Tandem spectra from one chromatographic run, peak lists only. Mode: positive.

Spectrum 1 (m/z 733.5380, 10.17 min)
> 142.9419 | 7
> 158.9647 | 16
> 226.9471 | 13
> 252.8683 | 7
> 255.1361 | 7
> 263.0966 | 6
> 264.1048 | 6
> 291.1383 | 7
> 294.9421 | 7
> 303.0822 | 7
> 345.1701 | 9
> 362.9221 | 9
> 371.1613 | 7
> 388.8447 | 8
> 429.2950 | 6
> 430.9182 | 5
> 431.9252 | 9
> 443.8860 | 7
> 451.3733 | 5
> 492.8882 | 6
> 496.5799 | 7
> 501.3633 | 8
> 505.2520 | 6
> 506.2456 | 6
> 523.6045 | 6
> 566.8815 | 6
> 592.8171 | 7
> 604.5671 | 6
> 634.8726 | 5
> 698.8663 | 6
> 730.5635 | 6
> 731.5096 | 5
> 733.5379 | 100

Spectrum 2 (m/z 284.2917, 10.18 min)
> 96.1243 | 1
> 128.1080 | 2
> 171.1082 | 3
> 171.1889 | 1
> 172.0701 | 1
> 198.1242 | 1
> 216.9174 | 1
> 238.1609 | 1
> 243.8798 | 1
> 245.8885 | 2
> 251.1371 | 1
> 266.2827 | 3
> 267.2936 | 2
> 282.2255 | 1
> 282.2727 | 1
> 284.2946 | 100

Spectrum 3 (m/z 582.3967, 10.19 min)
> 137.0923 | 6
> 158.9611 | 6
> 167.1124 | 5
> 174.9432 | 5
> 175.1617 | 6
> 185.1023 | 6
> 192.9464 | 6
> 195.1170 | 5
> 226.9520 | 6
> 243.1716 | 6
> 243.9419 | 5
> 249.1887 | 6
> 255.0726 | 5
> 265.0854 | 9
> 271.2254 | 5
> 282.2727 | 5
> 282.3229 | 6
> 308.8923 | 7
> 309.1057 | 7
> 310.9208 | 6
> 311.9287 | 4
> 334.1415 | 4
> 337.1093 | 5
> 379.2450 | 5
> 379.9178 | 5
> 537.8445 | 5
> 545.1476 | 5
> 545.2777 | 5
> 551.3498 | 6
> 556.9528 | 6
> 572.2692 | 5
> 579.3610 | 5
> 580.4056 | 5
> 580.5049 | 6
> 580.6088 | 6
> 582.4010 | 100

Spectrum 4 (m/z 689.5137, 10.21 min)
> 121.1064 | 8
> 200.9702 | 7
> 218.9223 | 9
> 221.0889 | 7
> 226.9601 | 15
> 243.1717 | 10
> 248.1562 | 7
> 284.8062 | 8
> 286.3128 | 9
> 306.1666 | 7
> 325.1016 | 7
> 327.2366 | 10
> 331.2303 | 7
> 332.3251 | 8
> 337.8405 | 8
> 343.1396 | 8
> 350.8429 | 9
> 404.8909 | 11
> 415.0654 | 8
> 418.8773 | 10
> 420.8958 | 7
> 421.8927 | 11
> 481.8170 | 7
> 541.0709 | 10
> 553.7731 | 7
> 556.4175 | 7
> 566.8908 | 8
> 621.1949 | 10
> 627.3458 | 8
> 627.5252 | 7
> 641.6122 | 10
> 648.7296 | 10
> 661.7760 | 7
> 686.9538 | 9
> 687.4479 | 14
> 689.5142 | 100

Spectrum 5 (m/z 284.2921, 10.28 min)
> 50.9432 | 2
> 65.0914 | 2
> 122.1049 | 3
> 135.0493 | 2
> 147.8099 | 3
> 151.1799 | 4
> 152.0744 | 3
> 192.8661 | 3
> 202.0011 | 3
> 203.8637 | 2
> 212.8024 | 3
> 215.1926 | 2
> 218.9221 | 2
> 225.1523 | 4
> 227.1096 | 2
> 230.8770 | 2
> 245.8822 | 2
> 247.1694 | 2
> 247.2320 | 3
> 265.1761 | 3
> 266.2811 | 3
> 267.2835 | 2
> 282.2128 | 2
> 282.2763 | 2
> 284.2933 | 100

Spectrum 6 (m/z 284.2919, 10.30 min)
> 105.1335 | 2
> 111.1134 | 2
> 111.1281 | 2
> 116.9702 | 2
> 135.0817 | 2
> 154.9965 | 2
> 164.0954 | 2
> 180.9318 | 2
> 184.9451 | 2
> 199.2190 | 2
> 204.0058 | 3
> 207.1016 | 2
> 207.1360 | 2
> 212.1439 | 2
> 213.0899 | 2
> 216.9214 | 2
> 216.9830 | 2
> 235.8843 | 2
> 242.0772 | 2
> 243.8454 | 3
> 245.8945 | 2
> 247.2351 | 2
> 261.9002 | 2
> 264.2663 | 2
> 266.2793 | 2
> 268.3037 | 2
> 282.2769 | 2
> 282.3065 | 2
> 284.2946 | 100

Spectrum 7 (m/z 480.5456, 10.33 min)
> 109.0630 | 2
> 122.0587 | 2
> 135.1257 | 2
> 193.1205 | 2
> 215.1401 | 2
> 231.1886 | 2
> 239.1662 | 2
> 239.8807 | 2
> 240.2600 | 2
> 242.1732 | 2
> 242.2817 | 3
> 254.2848 | 2
> 257.3086 | 2
> 262.9254 | 3
> 270.8452 | 2
> 279.2414 | 2
> 284.3192 | 2
> 285.9793 | 2
> 309.1685 | 2
> 330.2457 | 2
> 345.0738 | 2
> 373.1806 | 2
> 373.3075 | 2
> 393.2187 | 2
> 413.2790 | 2
> 432.3350 | 2
> 448.2740 | 3
> 477.3265 | 2
> 478.3196 | 2
> 480.5490 | 100

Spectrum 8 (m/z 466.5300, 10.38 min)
> 123.9414 | 2
> 129.9875 | 4
> 135.0494 | 2
> 151.1090 | 2
> 158.9636 | 2
> 196.2165 | 2
> 217.1032 | 2
> 226.9500 | 4
> 239.0123 | 2
> 242.2507 | 2
> 242.2890 | 3
> 263.1055 | 3
> 265.9806 | 2
> 270.9827 | 3
> 275.0504 | 2
> 343.9177 | 3
> 344.9555 | 2
> 347.1472 | 2
> 373.9922 | 2
> 399.2441 | 2
> 404.3102 | 2
> 425.1689 | 2
> 425.2699 | 2
> 427.2912 | 2
> 449.4420 | 2
> 463.1986 | 3
> 463.2694 | 2
> 463.4317 | 3
> 463.7525 | 3
> 464.2642 | 2
> 464.2952 | 2
> 464.3184 | 2
> 466.5332 | 100

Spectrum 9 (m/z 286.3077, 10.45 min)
> 97.1003 | 2
> 141.1602 | 3
> 145.1029 | 2
> 149.9176 | 2
> 199.0619 | 2
> 205.0020 | 2
> 243.9294 | 2
> 252.2610 | 2
> 260.9833 | 2
> 268.2988 | 5
> 269.2656 | 2
> 269.3179 | 2
> 284.2942 | 84
> 286.3088 | 100

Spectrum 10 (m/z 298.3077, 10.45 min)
> 198.1336 | 9
> 199.1911 | 6
> 204.7912 | 7
> 213.1365 | 6
> 214.0119 | 5
> 233.1355 | 7
> 252.1789 | 6
> 258.2753 | 9
> 272.2817 | 8
> 280.2817 | 7
> 283.1829 | 7
> 286.8888 | 6
> 296.1497 | 9
> 296.2323 | 13
> 296.2936 | 6
> 298.3092 | 100

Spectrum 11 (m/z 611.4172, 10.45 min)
> 158.9655 | 12
> 168.0733 | 12
> 200.9562 | 8
> 219.0960 | 8
> 221.0829 | 10
> 225.1286 | 8
> 226.9465 | 20
> 242.9199 | 9
> 251.1212 | 10
> 252.8778 | 8
> 264.8944 | 10
> 270.1219 | 8
> 278.2547 | 9
> 298.9835 | 10
> 311.2472 | 10
> 320.8668 | 9
> 330.1518 | 8
> 331.2158 | 9
> 352.7838 | 11
> 364.9684 | 10
> 366.7308 | 9
> 379.2836 | 9
> 433.8054 | 8
> 457.8304 | 8
> 509.3175 | 9
> 531.3425 | 11
> 595.5385 | 10
> 600.3856 | 12
> 601.4491 | 10
> 604.6208 | 9
> 609.2639 | 9
> 609.3616 | 17
> 609.3800 | 13
> 609.5267 | 8
> 609.7110 | 8
> 611.4230 | 100

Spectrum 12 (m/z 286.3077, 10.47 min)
> 104.0448 | 2
> 112.8933 | 2
> 113.9891 | 2
> 117.0930 | 2
> 140.1053 | 2
> 141.1650 | 2
> 158.1142 | 2
> 158.9606 | 3
> 184.8848 | 2
> 207.2336 | 2
> 211.1308 | 2
> 215.8853 | 2
> 218.9135 | 3
> 218.9871 | 2
> 219.9895 | 2
> 220.9351 | 2
> 226.9539 | 4
> 240.2355 | 2
> 241.1216 | 2
> 243.8876 | 3
> 248.9249 | 2
> 260.8452 | 2
> 262.7837 | 2
> 265.9613 | 2
> 268.2641 | 4
> 268.2947 | 4
> 273.2120 | 2
> 275.0077 | 2
> 283.2242 | 2
> 284.1785 | 2
> 284.2490 | 2
> 284.2948 | 73
> 286.3105 | 100

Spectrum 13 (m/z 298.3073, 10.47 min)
> 98.8734 | 4
> 132.9416 | 3
> 134.0707 | 5
> 156.1161 | 5
> 158.9637 | 4
> 165.0504 | 4
> 168.9751 | 3
> 184.8875 | 3
> 205.8779 | 3
> 233.2237 | 4
> 247.2323 | 3
> 252.8791 | 5
> 255.1299 | 3
> 258.2738 | 4
> 280.2236 | 4
> 280.3069 | 4
> 296.1480 | 3
> 296.2377 | 8
> 298.3097 | 100

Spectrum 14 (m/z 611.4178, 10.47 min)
> 122.0954 | 7
> 135.0009 | 6
> 158.9674 | 8
> 173.1500 | 7
> 184.8939 | 5
> 200.9449 | 8
> 201.9504 | 5
> 216.9187 | 7
> 226.9500 | 7
> 228.9490 | 5
> 252.8747 | 7
> 266.0912 | 6
> 282.3062 | 7
> 283.1495 | 6
> 284.0578 | 6
> 294.9301 | 6
> 306.8880 | 7
> 311.1350 | 6
> 311.3070 | 6
> 316.1645 | 6
> 320.2577 | 9
> 320.8599 | 6
> 341.2364 | 6
> 404.9133 | 7
> 515.2274 | 7
> 535.3782 | 9
> 541.7193 | 6
> 555.3572 | 8
> 570.3952 | 6
> 570.4522 | 7
> 589.2178 | 7
> 608.7485 | 7
> 608.9351 | 12
> 609.3281 | 6
> 609.4386 | 7
> 611.4233 | 100

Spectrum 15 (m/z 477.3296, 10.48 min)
> 133.0885 | 40
> 176.0796 | 45
> 182.0983 | 40
> 186.9644 | 44
> 201.0877 | 44
> 252.8747 | 40
> 256.1290 | 37
> 257.2928 | 35
> 260.8838 | 51
> 265.2510 | 41
> 275.1133 | 45
> 275.1562 | 35
> 287.1891 | 45
> 298.8289 | 50
> 303.1551 | 38
> 306.8984 | 35
> 346.3100 | 35
> 358.1609 | 51
> 365.8816 | 39
> 369.1474 | 51
> 463.9960 | 47
> 474.2981 | 36
> 475.3303 | 100
> 475.3866 | 41
> 475.4170 | 41

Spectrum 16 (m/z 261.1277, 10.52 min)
> 103.9655 | 7
> 133.0838 | 5
> 188.0598 | 8
> 188.9834 | 7
> 221.1450 | 5
> 235.8813 | 5
> 240.8743 | 6
> 258.2863 | 6
> 259.0278 | 5
> 259.1033 | 4
> 259.1487 | 7
> 259.2853 | 6
> 261.1307 | 100

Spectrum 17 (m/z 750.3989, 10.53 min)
> 90.9814 | 8
> 105.0703 | 7
> 128.9563 | 7
> 156.9900 | 9
> 158.9636 | 11
> 226.9503 | 28
> 235.1727 | 17
> 265.9643 | 9
> 273.1558 | 7
> 292.1577 | 7
> 300.0891 | 10
> 321.2625 | 8
> 323.1952 | 8
> 346.7839 | 7
> 362.9280 | 14
> 410.8390 | 7
> 414.2789 | 8
> 414.7733 | 8
> 437.2108 | 7
> 494.5683 | 9
> 548.3395 | 7
> 586.0236 | 7
> 614.9950 | 9
> 693.3544 | 7
> 701.1037 | 8
> 709.3775 | 100
> 710.3836 | 49
> 711.0189 | 8
> 711.3746 | 24
> 712.3755 | 27
> 731.8386 | 7
> 746.5449 | 7
> 746.8382 | 13
> 747.5753 | 7
> 747.8499 | 12
> 748.8491 | 15

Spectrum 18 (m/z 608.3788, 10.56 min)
> 117.0929 | 20
> 158.9635 | 21
> 216.0166 | 22
> 226.9483 | 29
> 229.9466 | 18
> 243.1684 | 29
> 243.9324 | 22
> 244.1718 | 23
> 265.9545 | 18
> 293.0428 | 21
> 308.1580 | 20
> 336.9279 | 29
> 338.3196 | 18
> 371.1649 | 25
> 378.8998 | 18
> 388.8268 | 18
> 404.9347 | 20
> 444.2003 | 23
> 472.9023 | 53
> 516.3523 | 18
> 535.4651 | 18
> 543.1649 | 20
> 562.4044 | 19
> 578.3406 | 18
> 600.9413 | 21
> 605.4132 | 27
> 606.3932 | 19
> 606.6604 | 30
> 606.8393 | 22
> 608.3778 | 100

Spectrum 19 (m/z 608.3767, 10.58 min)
> 119.0825 | 26
> 136.9152 | 27
> 163.0798 | 33
> 173.1604 | 31
> 174.1228 | 50
> 175.1511 | 24
> 184.0423 | 31
> 184.8992 | 26
> 200.9521 | 41
> 227.2026 | 27
> 234.8951 | 25
> 268.1042 | 27
> 285.2932 | 24
> 297.3374 | 25
> 301.2209 | 30
> 323.0379 | 35
> 336.9289 | 36
> 356.0734 | 27
> 358.8464 | 27
> 361.2254 | 27
> 447.8865 | 24
> 472.8989 | 76
> 473.9251 | 24
> 534.9773 | 27
> 535.4745 | 40
> 538.6014 | 24
> 541.4178 | 28
> 576.3993 | 30
> 576.9011 | 38
> 588.2999 | 36
> 600.4356 | 26
> 604.5375 | 24
> 605.1934 | 26
> 606.3683 | 27
> 606.6434 | 26
> 608.3790 | 100

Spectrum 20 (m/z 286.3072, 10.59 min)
> 66.9656 | 4
> 111.0821 | 2
> 122.0610 | 2
> 148.9348 | 3
> 158.9938 | 3
> 172.9798 | 3
> 185.0887 | 2
> 196.8722 | 2
> 202.8649 | 2
> 205.1535 | 2
> 205.1959 | 3
> 215.8881 | 2
> 216.9157 | 3
> 220.9291 | 3
> 221.8382 | 2
> 222.8620 | 2
> 243.8781 | 3
> 245.8853 | 3
> 252.0430 | 2
> 266.2924 | 3
> 268.2575 | 2
> 268.2974 | 2
> 284.1494 | 3
> 284.2422 | 3
> 284.2931 | 29
> 284.3319 | 4
> 286.3113 | 100

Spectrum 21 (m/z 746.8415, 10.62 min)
> 108.0863 | 4
> 158.9611 | 9
> 200.9560 | 5
> 218.9163 | 4
> 226.9510 | 11
> 243.9604 | 5
> 270.9991 | 6
> 272.1470 | 5
> 282.9417 | 5
> 336.9338 | 4
> 362.9214 | 5
> 374.3272 | 4
> 387.2001 | 5
> 430.9118 | 7
> 468.8309 | 5
> 475.8159 | 4
> 489.3509 | 5
> 489.8617 | 4
> 491.3340 | 5
> 524.8163 | 5
> 524.8528 | 5
> 540.8947 | 12
> 592.8218 | 5
> 610.7334 | 5
> 635.1356 | 5
> 693.3553 | 6
> 703.4032 | 5
> 708.8767 | 5
> 709.3813 | 100
> 710.3844 | 47
> 711.3758 | 11
> 719.8537 | 6
> 742.9442 | 4
> 743.7092 | 5
> 744.8251 | 10
> 746.8442 | 21

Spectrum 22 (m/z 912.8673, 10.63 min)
> 158.9636 | 11
> 200.9482 | 6
> 216.9244 | 6
> 226.9517 | 34
> 290.1237 | 7
> 294.9640 | 6
> 305.9854 | 5
> 329.2370 | 6
> 336.9228 | 7
> 348.2753 | 6
> 355.8368 | 7
> 375.1863 | 8
> 386.8477 | 6
> 388.2621 | 5
> 402.7631 | 5
> 444.8717 | 6
> 494.3250 | 6
> 494.5647 | 100
> 495.5649 | 44
> 496.5663 | 22
> 500.9131 | 6
> 522.6120 | 5
> 524.5953 | 6
> 525.2678 | 8
> 537.7980 | 6
> 566.8877 | 8
> 568.8890 | 5
> 584.2762 | 7
> 609.9025 | 7
> 615.5035 | 6
> 653.0196 | 7
> 740.7001 | 5
> 776.9955 | 6
> 831.2377 | 6
> 892.7544 | 6
> 909.6585 | 8

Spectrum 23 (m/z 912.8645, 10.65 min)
> 155.9643 | 8
> 158.9618 | 19
> 226.9517 | 29
> 227.9440 | 10
> 301.1793 | 8
> 362.9164 | 8
> 367.0622 | 8
> 367.1804 | 7
> 378.1021 | 8
> 404.9225 | 7
> 420.8913 | 9
> 431.9045 | 8
> 439.1644 | 8
> 439.5148 | 16
> 446.9727 | 7
> 462.8643 | 8
> 492.5439 | 8
> 494.5652 | 100
> 495.5650 | 40
> 496.5690 | 25
> 508.1590 | 8
> 509.4428 | 8
> 522.6006 | 13
> 529.1378 | 9
> 634.8995 | 11
> 643.0995 | 9
> 703.8990 | 8
> 709.8250 | 9
> 712.3936 | 8
> 831.2831 | 8
> 847.1199 | 9
> 906.8323 | 9
> 909.6736 | 9
> 909.8893 | 9
> 910.6599 | 9
> 910.8320 | 8

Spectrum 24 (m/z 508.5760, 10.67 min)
> 90.9757 | 4
> 159.0761 | 7
> 173.0897 | 5
> 201.0843 | 10
> 202.0917 | 3
> 203.0987 | 5
> 207.1733 | 3
> 215.1080 | 3
> 215.1430 | 4
> 226.9525 | 6
> 242.2785 | 4
> 243.1326 | 5
> 244.1439 | 4
> 256.2626 | 4
> 256.2990 | 4
> 258.1604 | 5
> 269.2950 | 3
> 275.1197 | 4
> 281.1545 | 3
> 282.1589 | 4
> 284.8195 | 3
> 306.8945 | 6
> 320.8583 | 5
> 373.2191 | 3
> 438.2352 | 3
> 439.6695 | 3
> 441.3037 | 3
> 444.2549 | 3
> 464.5188 | 3
> 469.3438 | 3
> 494.2100 | 3
> 499.3287 | 3
> 502.5358 | 3
> 505.3593 | 3
> 506.5220 | 3
> 508.5789 | 100

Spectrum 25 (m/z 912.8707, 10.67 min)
> 96.9220 | 5
> 158.9586 | 8
> 200.8573 | 5
> 226.9503 | 10
> 234.9012 | 7
> 236.9033 | 6
> 240.0596 | 5
> 275.0933 | 6
> 288.9177 | 5
> 300.2064 | 5
> 301.1726 | 5
> 303.7199 | 6
> 306.8978 | 6
> 353.0904 | 6
> 362.2398 | 6
> 362.9295 | 10
> 368.9522 | 5
> 375.3213 | 5
> 382.8382 | 7
> 439.1480 | 5
> 441.2949 | 9
> 454.3792 | 5
> 494.1127 | 5
> 494.5641 | 100
> 495.5709 | 40
> 505.0149 | 6
> 507.1342 | 6
> 508.5766 | 9
> 522.5958 | 5
> 566.8782 | 5
> 620.8177 | 6
> 644.9333 | 5
> 646.8300 | 6
> 775.4597 | 5
> 909.6567 | 8
> 910.6495 | 7

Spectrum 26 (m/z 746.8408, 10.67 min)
> 129.9911 | 3
> 158.9611 | 3
> 200.9520 | 9
> 222.1287 | 4
> 226.9504 | 12
> 243.9387 | 4
> 254.9390 | 4
> 275.1098 | 3
> 275.3409 | 4
> 336.0796 | 3
> 337.9355 | 4
> 404.0862 | 3
> 442.2982 | 3
> 449.0076 | 3
> 494.5589 | 6
> 496.2118 | 5
> 520.8846 | 3
> 526.8517 | 3
> 527.2264 | 3
> 578.8387 | 3
> 612.8649 | 3
> 653.3036 | 3
> 674.5023 | 3
> 676.9078 | 3
> 693.3387 | 6
> 709.3810 | 100
> 710.3834 | 19
> 710.4693 | 3
> 711.3829 | 29
> 724.7815 | 4
> 743.4941 | 3
> 744.1815 | 4
> 744.3553 | 4
> 744.8388 | 6
> 744.9199 | 3
> 746.8452 | 13

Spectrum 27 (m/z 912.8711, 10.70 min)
> 226.9500 | 23
> 269.9355 | 7
> 271.1204 | 6
> 272.1291 | 5
> 288.9149 | 5
> 294.8786 | 6
> 294.9299 | 7
> 310.1246 | 5
> 310.8926 | 7
> 374.3427 | 7
> 381.1696 | 6
> 382.8266 | 7
> 430.9215 | 6
> 442.8647 | 6
> 493.5643 | 6
> 494.1039 | 6
> 494.5638 | 100
> 495.4718 | 6
> 495.5661 | 44
> 496.5780 | 10
> 508.1459 | 5
> 537.2814 | 6
> 541.7051 | 6
> 548.8245 | 7
> 569.2974 | 6
> 572.1072 | 7
> 615.4049 | 6
> 618.3459 | 6
> 704.8714 | 5
> 704.9348 | 6
> 711.1275 | 6
> 798.6349 | 5
> 887.7311 | 8
> 909.6497 | 9
> 910.5368 | 7
> 910.6548 | 6

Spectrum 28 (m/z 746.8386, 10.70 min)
> 174.9352 | 3
> 175.1564 | 3
> 200.9543 | 5
> 218.1690 | 4
> 226.9516 | 9
> 242.9265 | 3
> 252.8809 | 3
> 270.8846 | 3
> 274.3017 | 3
> 283.1560 | 3
> 286.3093 | 3
> 310.9769 | 3
> 367.0434 | 3
> 379.9079 | 3
> 430.9231 | 5
> 442.8718 | 4
> 455.9544 | 3
> 472.9076 | 4
> 479.2168 | 3
> 487.1127 | 3
> 496.9303 | 3
> 498.8931 | 3
> 566.8925 | 3
> 653.3407 | 3
> 664.4509 | 4
> 693.3472 | 8
> 699.4871 | 3
> 707.2722 | 3
> 708.2147 | 3
> 708.5908 | 3
> 709.3772 | 100
> 710.3807 | 49
> 710.5698 | 4
> 711.3746 | 19
> 744.8395 | 5
> 746.8383 | 7

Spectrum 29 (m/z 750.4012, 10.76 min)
> 158.9627 | 2
> 226.9532 | 6
> 387.2032 | 3
> 494.5624 | 2
> 495.5737 | 2
> 653.3124 | 4
> 655.3187 | 2
> 693.3499 | 7
> 694.3515 | 4
> 695.3531 | 3
> 709.3799 | 100
> 709.5106 | 3
> 710.3842 | 51
> 711.3787 | 54
> 712.3815 | 25
> 713.3824 | 5
> 746.8497 | 3
> 747.8395 | 5
> 748.5729 | 2
> 750.4051 | 3

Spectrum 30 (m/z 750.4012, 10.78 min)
> 226.9520 | 2
> 362.9266 | 2
> 494.5628 | 2
> 693.3500 | 3
> 694.3521 | 2
> 709.3793 | 100
> 710.3834 | 48
> 711.3778 | 58
> 712.3801 | 24
> 713.3872 | 5
> 746.8481 | 3
> 747.8476 | 4
> 750.4071 | 3

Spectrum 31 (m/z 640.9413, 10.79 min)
> 108.0821 | 8
> 125.1318 | 12
> 158.9620 | 13
> 159.0715 | 8
> 188.0980 | 9
> 195.1030 | 8
> 214.1575 | 8
> 226.9519 | 10
> 229.9587 | 8
> 242.9326 | 10
> 267.0982 | 8
> 268.1596 | 9
> 283.3100 | 8
> 285.1016 | 8
> 353.9173 | 10
> 355.3414 | 8
> 370.2415 | 8
> 371.1716 | 13
> 371.2033 | 10
> 376.3089 | 8
> 417.2290 | 8
> 419.2966 | 10
> 430.9120 | 8
> 433.2127 | 8
> 474.1894 | 11
> 502.9328 | 8
> 507.1335 | 8
> 515.9003 | 10
> 526.8196 | 8
> 626.3090 | 9
> 629.2609 | 7
> 638.4149 | 9
> 638.5898 | 14
> 639.3985 | 15
> 640.9467 | 100

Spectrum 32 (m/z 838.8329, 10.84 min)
> 106.9513 | 12
> 134.0613 | 9
> 158.9635 | 27
> 160.1828 | 12
> 161.0529 | 11
> 167.0993 | 13
> 173.0791 | 10
> 185.0588 | 11
> 226.9506 | 100
> 227.9554 | 10
> 228.9578 | 9
> 291.1924 | 12
> 293.2029 | 11
> 294.9364 | 13
> 298.9764 | 9
> 300.0855 | 10
> 339.2170 | 9
> 362.9212 | 25
> 376.2122 | 12
> 424.9062 | 10
> 430.9113 | 36
> 498.9138 | 26
> 561.9372 | 10
> 566.8906 | 53
> 568.9017 | 11
> 585.8066 | 13
> 594.0093 | 11
> 618.3553 | 10
> 634.8751 | 27
> 702.8592 | 30
> 703.8734 | 11
> 707.6241 | 12
> 760.3157 | 10
> 770.8667 | 22
> 805.6461 | 10
> 834.5800 | 14

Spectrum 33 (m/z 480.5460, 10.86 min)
> 183.1336 | 2
> 203.0831 | 2
> 208.0105 | 2
> 213.1626 | 2
> 217.1442 | 2
> 226.9537 | 4
> 228.2737 | 2
> 257.0883 | 2
> 266.9844 | 2
> 284.1313 | 2
> 300.1580 | 2
> 321.3874 | 2
> 324.9471 | 2
> 364.8884 | 2
> 365.3219 | 2
> 371.1509 | 2
> 380.9674 | 2
> 413.2738 | 2
> 436.2874 | 2
> 436.9695 | 2
> 441.2957 | 8
> 443.2864 | 2
> 447.4232 | 2
> 458.8571 | 2
> 463.3656 | 2
> 465.7076 | 2
> 466.3047 | 2
> 477.3321 | 2
> 477.3844 | 2
> 477.7583 | 2
> 478.3218 | 2
> 478.3756 | 2
> 478.6591 | 2
> 478.7375 | 2
> 478.7723 | 2
> 480.5490 | 100

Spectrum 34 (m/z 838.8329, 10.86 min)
> 158.9620 | 16
> 208.9444 | 11
> 216.9214 | 9
> 226.9506 | 100
> 243.9386 | 9
> 249.1634 | 10
> 270.1283 | 12
> 294.9391 | 9
> 336.8753 | 9
> 354.8463 | 9
> 357.1631 | 10
> 362.9299 | 18
> 400.2626 | 12
> 421.2345 | 8
> 425.8791 | 8
> 430.9117 | 19
> 431.9254 | 9
> 457.2556 | 11
> 480.8605 | 10
> 495.5762 | 9
> 498.8916 | 22
> 566.8843 | 35
> 566.9492 | 8
> 613.3477 | 10
> 634.8809 | 12
> 635.8769 | 9
> 638.9882 | 8
> 702.8575 | 40
> 703.8694 | 15
> 704.8394 | 9
> 734.3549 | 9
> 770.8816 | 11
> 807.9866 | 12
> 814.6358 | 9
> 834.6033 | 10
> 838.8453 | 12

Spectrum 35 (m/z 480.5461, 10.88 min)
> 132.1283 | 3
> 147.1116 | 3
> 158.9626 | 2
> 196.9923 | 3
> 209.0711 | 3
> 211.9528 | 3
> 226.9868 | 3
> 229.2773 | 3
> 256.3024 | 3
> 261.1859 | 3
> 265.1699 | 2
> 270.3154 | 5
> 276.1573 | 3
> 332.8151 | 2
> 339.9765 | 2
> 343.1506 | 3
> 382.2079 | 3
> 399.2920 | 3
> 411.1297 | 2
> 412.1796 | 3
> 414.8951 | 3
> 439.4986 | 2
> 441.2980 | 4
> 442.2988 | 2
> 446.3592 | 2
> 448.4302 | 2
> 463.4516 | 2
> 466.2990 | 3
> 477.2976 | 3
> 477.8717 | 3
> 478.5373 | 2
> 480.5482 | 100

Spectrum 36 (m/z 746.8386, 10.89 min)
> 362.9228 | 2
> 693.3486 | 4
> 694.3546 | 3
> 695.3445 | 3
> 709.3798 | 100
> 710.3793 | 31
> 711.3815 | 11
> 746.8461 | 6

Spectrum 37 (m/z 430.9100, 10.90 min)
> 90.9754 | 6
> 127.9819 | 3
> 128.0720 | 3
> 149.0247 | 3
> 158.9639 | 12
> 183.9912 | 3
> 192.0187 | 3
> 226.9509 | 100
> 227.0498 | 3
> 227.9514 | 6
> 228.9580 | 4
> 245.1432 | 3
> 253.8757 | 3
> 275.1727 | 3
> 290.2832 | 3
> 292.9442 | 3
> 293.1657 | 3
> 295.9836 | 3
> 311.2941 | 3
> 312.2964 | 3
> 317.1915 | 5
> 320.8603 | 3
> 350.9697 | 3
> 362.9244 | 7
> 363.0245 | 4
> 366.1062 | 3
> 400.3028 | 4
> 411.8847 | 3
> 415.3574 | 4
> 428.2302 | 3
> 428.3067 | 7
> 428.3781 | 4
> 429.1631 | 5
> 429.2126 | 3
> 429.2521 | 3
> 429.3207 | 11

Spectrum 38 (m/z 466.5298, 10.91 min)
> 206.0778 | 6
> 226.9479 | 5
> 228.9520 | 5
> 236.0251 | 5
> 242.2849 | 6
> 244.1192 | 5
> 246.1351 | 6
> 270.3202 | 5
> 271.3205 | 7
> 296.0658 | 5
> 297.3307 | 5
> 327.8633 | 6
> 352.1824 | 5
> 430.9106 | 5
> 431.7810 | 7
> 442.9558 | 6
> 462.8563 | 5
> 463.2717 | 6
> 463.3107 | 6
> 463.5159 | 5
> 463.7945 | 8
> 464.3181 | 5
> 464.4425 | 4
> 464.5179 | 4
> 464.7941 | 5
> 466.5318 | 100

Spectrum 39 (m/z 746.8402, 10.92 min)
> 226.9517 | 4
> 495.5650 | 2
> 653.3281 | 2
> 693.3535 | 4
> 709.3800 | 100
> 710.3837 | 46
> 711.3798 | 23
> 744.8358 | 3

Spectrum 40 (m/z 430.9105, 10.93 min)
> 158.9640 | 23
> 161.1262 | 4
> 197.9682 | 4
> 226.9518 | 100
> 227.1822 | 3
> 227.9568 | 6
> 252.8908 | 4
> 261.7488 | 4
> 268.9618 | 5
> 294.9431 | 7
> 311.2899 | 3
> 320.8657 | 5
> 359.1818 | 4
> 361.7777 | 4
> 362.9298 | 12
> 370.9501 | 4
> 371.1609 | 5
> 373.0305 | 3
> 376.8610 | 3
> 385.1779 | 3
> 388.8476 | 4
> 390.3076 | 4
> 391.0943 | 4
> 394.9055 | 3
> 420.4056 | 4
> 425.3658 | 3
> 427.2859 | 5
> 428.2315 | 3
> 428.2922 | 7
> 428.4196 | 5
> 429.1668 | 3
> 429.3164 | 7

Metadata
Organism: Cyanobacteria
Instrument: maXis
Preparation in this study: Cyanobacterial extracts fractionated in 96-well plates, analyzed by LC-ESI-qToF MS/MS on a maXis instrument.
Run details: method: LC-ESI-qToF MS/MS, maXis
Project: Cyanobacteria
